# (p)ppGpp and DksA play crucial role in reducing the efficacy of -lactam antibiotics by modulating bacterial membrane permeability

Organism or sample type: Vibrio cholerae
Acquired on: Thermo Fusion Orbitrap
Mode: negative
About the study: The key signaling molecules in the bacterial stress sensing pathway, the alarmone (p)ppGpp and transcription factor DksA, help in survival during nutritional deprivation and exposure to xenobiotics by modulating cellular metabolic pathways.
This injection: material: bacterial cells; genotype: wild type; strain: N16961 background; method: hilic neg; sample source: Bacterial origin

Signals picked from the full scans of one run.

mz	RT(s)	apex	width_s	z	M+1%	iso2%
202.0263	340	6.5e3	52	-	-	-
322.9554	340	5.5e3	25	-	-	-
151.0400	340	5.5e3	62	-	-	-
256.1556	340	5.0e3	9	-	-	-
92.9278	342	5.1e4	20	-	-	-
182.9701	342	4.9e4	11	-	-	-
201.0255	342	4.5e4	52	1	8	-
332.8327	342	2.8e4	11	-	-	-
366.9477	342	2.3e4	7	-	-	-
240.9289	342	2.2e4	11	-	-	-
404.7681	342	1.8e4	9	-	-	-
355.9479	342	1.7e4	7	-	-	-
236.9713	342	1.6e4	52	-	-	-
404.9036	342	1.5e4	7	-	-	-
314.8616	342	1.5e4	11	-	-	-
328.9919	342	1.3e4	7	-	-	-
166.9961	342	1.3e4	9	-	-	-
480.6978	342	1.2e4	11	-	-	-
185.1183	342	1.2e4	115	-	-	-
408.7627	342	1.2e4	9	-	-	-
354.8797	342	1.1e4	9	-	-	-
478.7005	342	1.0e4	7	-	-	-
266.9317	342	9.5e3	7	-	-	-
271.9267	342	8.4e3	7	-	-	-
554.6306	342	8.1e3	9	-	-	-
228.9369	342	7.4e3	7	-	-	-
242.9261	342	7.2e3	7	-	-	-
556.6274	342	6.5e3	9	-	-	-
300.9646	342	5.9e3	39	-	-	-
100.0038	342	5.6e3	30	-	-	-
215.0098	342	5.2e3	21	-	-	-
330.8355	344	3.8e4	11	-	-	-
234.9759	344	3.7e4	57	-	-	-
258.9002	344	3.2e4	11	-	-	-
532.2627	344	2.6e4	7	-	-	-
203.0561	344	2.4e4	7	-	-	-
280.9475	344	2.3e4	9	-	-	-
218.9469	344	2.2e4	11	-	-	-
406.7653	344	1.9e4	11	-	-	-
254.9680	344	1.4e4	34	-	-	-
390.7912	344	1.2e4	9	-	-	-
314.9803	344	9.8e3	28	-	-	-
316.8587	344	9.8e3	9	-	-	-
478.8364	344	9.5e3	7	-	-	-
334.8303	344	7.8e3	7	-	-	-
170.0458	344	7.4e3	12	-	-	-
482.6951	344	7.3e3	9	-	-	-
194.9557	344	6.9e3	44	-	-	-
378.9240	344	6.8e3	7	-	-	-
202.9728	344	6.7e3	7	-	-	-
322.8015	344	6.3e3	27	-	-	-
320.8042	344	5.2e3	14	-	-	-
428.8115	344	5.0e3	9	-	-	-
188.0564	345	1.3e4	7	-	-	-
103.0399	345	9.7e3	23	-	-	-
262.8456	345	9.1e3	23	-	-	-
288.8876	345	5.8e3	18	-	-	-
99.0450	345	5.3e3	21	-	-	-
346.8069	345	5.0e3	12	-	-	-
344.8486	345	5.0e3	28	-	-	-
141.0556	347	4.1e4	9	-	-	-
97.0657	347	3.2e4	7	-	-	-
98.9667	347	3.1e4	30	-	-	-
192.9586	347	1.7e4	44	-	-	-
118.9693	347	1.3e4	30	-	-	-
223.0015	347	1.3e4	7	-	-	-
240.7983	347	9.6e3	25	-	-	-
162.9398	347	9.2e3	18	-	-	-
173.0819	347	8.0e3	20	-	-	-
258.9184	347	7.8e3	14	-	-	-
370.8514	347	7.4e3	37	-	-	-
123.0086	347	5.9e3	43	-	-	-
330.8146	347	5.8e3	14	-	-	-
296.7597	347	5.4e3	20	-	-	-
154.9986	347	5.4e3	9	-	-	-
143.9913	347	5.4e3	18	-	-	-
134.9432	349	2.9e4	50	-	-	-
338.7754	349	1.1e4	14	-	-	-
322.7440	349	1.1e4	20	-	-	-
336.7782	349	8.7e3	23	-	-	-
316.7282	349	8.3e3	46	-	-	-
117.0555	349	8.3e3	110	-	-	-
360.8227	349	8.0e3	18	-	-	-
195.0510	349	7.0e3	27	-	-	-
470.6094	349	6.8e3	44	-	-	-
180.8400	349	6.5e3	35	-	-	-
386.8649	349	5.7e3	11	-	-	-
394.8960	349	5.6e3	20	-	-	-
169.0869	349	5.4e3	32	-	-	-
434.7552	349	5.4e3	20	-	-	-
396.7340	349	5.2e3	18	-	-	-
335.0390	349	5.2e3	23	-	-	-
116.9723	351	3.9e4	46	-	-	-
142.0201	351	2.2e4	39	-	-	-
188.9362	351	1.5e4	7	-	-	-
238.8011	351	1.0e4	21	-	-	-
312.7338	351	9.9e3	46	-	-	-
238.9941	351	7.8e3	21	-	-	-
360.1779	351	7.0e3	20	-	-	-
418.7241	351	6.5e3	21	-	-	-
420.7213	351	6.2e3	23	-	-	-
354.8202	351	5.1e3	16	-	-	-
257.0781	352	1.9e4	9	-	-	-
310.9346	352	9.6e3	12	-	-	-
134.9255	352	9.1e3	20	-	-	-
396.6767	352	8.5e3	18	-	-	-
384.8672	352	8.2e3	18	-	-	-
296.9189	352	7.8e3	30	-	-	-
494.6539	352	7.5e3	18	-	-	-
159.9652	352	7.1e3	21	-	-	-
324.7415	352	6.4e3	25	-	-	-
368.8932	352	6.1e3	20	-	-	-
155.0461	352	5.8e3	28	-	-	-
159.9922	352	5.6e3	48	-	-	-
460.7972	352	5.5e3	14	-	-	-
516.7012	352	5.3e3	12	-	-	-
180.0877	352	5.2e3	32	-	-	-
278.9293	352	5.0e3	11	-	-	-
784.1507	354	3.4e4	7	1	33	-
156.0301	354	2.9e4	11	-	-	-
145.0505	354	1.7e4	18	-	-	-
174.9924	354	1.2e4	30	-	-	-
205.0830	354	1.2e4	9	-	-	-
344.7913	354	1.1e4	18	-	-	-
286.8901	354	1.0e4	18	-	-	-
246.8142	354	8.9e3	18	-	-	-
556.0491	354	8.7e3	7	-	-	-
264.8429	354	8.2e3	32	-	-	-
362.8200	354	8.0e3	16	-	-	-
254.8848	354	7.6e3	18	-	-	-
442.7684	354	6.5e3	16	-	-	-
466.8128	354	6.1e3	14	-	-	-
124.0402	354	6.0e3	98	-	-	-
248.8116	354	6.0e3	18	-	-	-
127.0147	354	5.6e3	66	-	-	-
328.8175	354	5.2e3	21	-	-	-
403.5558	356	3.0e4	11	2	33	-
244.9028	356	2.5e4	9	-	-	-
259.1301	356	1.9e4	14	-	-	-
268.9473	356	1.7e4	11	-	-	-
270.8587	356	1.6e4	14	-	-	-
215.9368	356	1.3e4	12	-	-	-
346.1621	356	1.1e4	11	-	-	-
189.0880	356	1.1e4	7	-	-	-
262.9729	356	8.8e3	7	-	-	-
320.7468	356	8.6e3	20	-	-	-
412.7082	356	6.1e3	44	-	-	-
254.9316	356	6.0e3	7	-	-	-
272.8562	356	5.8e3	12	-	-	-
158.0821	356	5.2e3	9	-	-	-
378.7912	356	5.0e3	7	-	-	-
352.9970	358	5.0e4	12	-	-	-
316.1516	358	3.9e4	11	1	13	-
354.9940	358	2.8e4	11	-	-	-
356.9928	358	1.8e4	11	-	-	-
206.9468	358	1.0e4	9	-	-	-
141.0668	358	7.5e3	7	-	-	-
130.0508	358	6.0e3	57	-	-	-
144.0664	358	4.9e3	35	-	-	-
146.0229	360	1.8e4	11	-	-	-
132.9998	360	1.7e4	16	-	-	-
288.0727	360	9.9e3	7	-	-	-
351.9976	360	7.5e3	9	-	-	-
339.0461	361	4.8e4	7	2	38	-
267.0182	361	4.2e4	9	-	-	-
781.0301	361	4.1e4	5	-	-	-
308.9922	361	4.0e4	5	-	-	-
358.1440	361	4.0e4	7	-	-	-
716.0519	361	3.2e4	7	-	-	-
576.0020	361	2.1e4	9	-	-	-
337.5365	361	2.0e4	7	-	-	-
723.0561	361	2.0e4	9	-	-	-
589.9971	361	1.6e4	7	-	-	-
765.0561	361	1.3e4	7	-	-	-
332.1465	361	1.1e4	7	-	-	-
628.0570	361	9.6e3	7	-	-	-
200.0559	361	6.3e3	18	-	-	-
717.2955	363	4.9e4	7	1	41	-
791.0841	363	4.5e4	7	1	30	-
146.0281	363	3.9e4	9	-	-	-
228.0517	363	3.9e4	7	-	-	-
146.0660	363	3.8e4	11	-	-	-
829.0399	363	3.8e4	7	-	-	-
242.0671	363	3.6e4	9	-	-	-
739.0302	363	3.3e4	9	1	32	31
500.0902	363	3.2e4	9	-	-	-
132.9952	363	2.5e4	12	-	-	-
420.0899	363	2.3e4	11	-	-	-
72.9929	363	2.1e4	14	-	-	-
306.0767	363	2.1e4	9	-	-	-
261.9869	363	1.9e4	9	-	-	-
646.2580	363	1.9e4	7	-	-	-
134.8646	363	1.7e4	21	-	-	-
181.9859	363	1.7e4	9	-	-	-
173.0454	363	1.4e4	9	-	-	-
146.1485	363	1.3e4	9	-	-	-
123.9019	363	1.2e4	14	-	-	-
145.9422	363	1.2e4	9	-	-	-
373.1003	363	1.1e4	7	-	-	-
813.0661	363	1.0e4	7	-	-	-
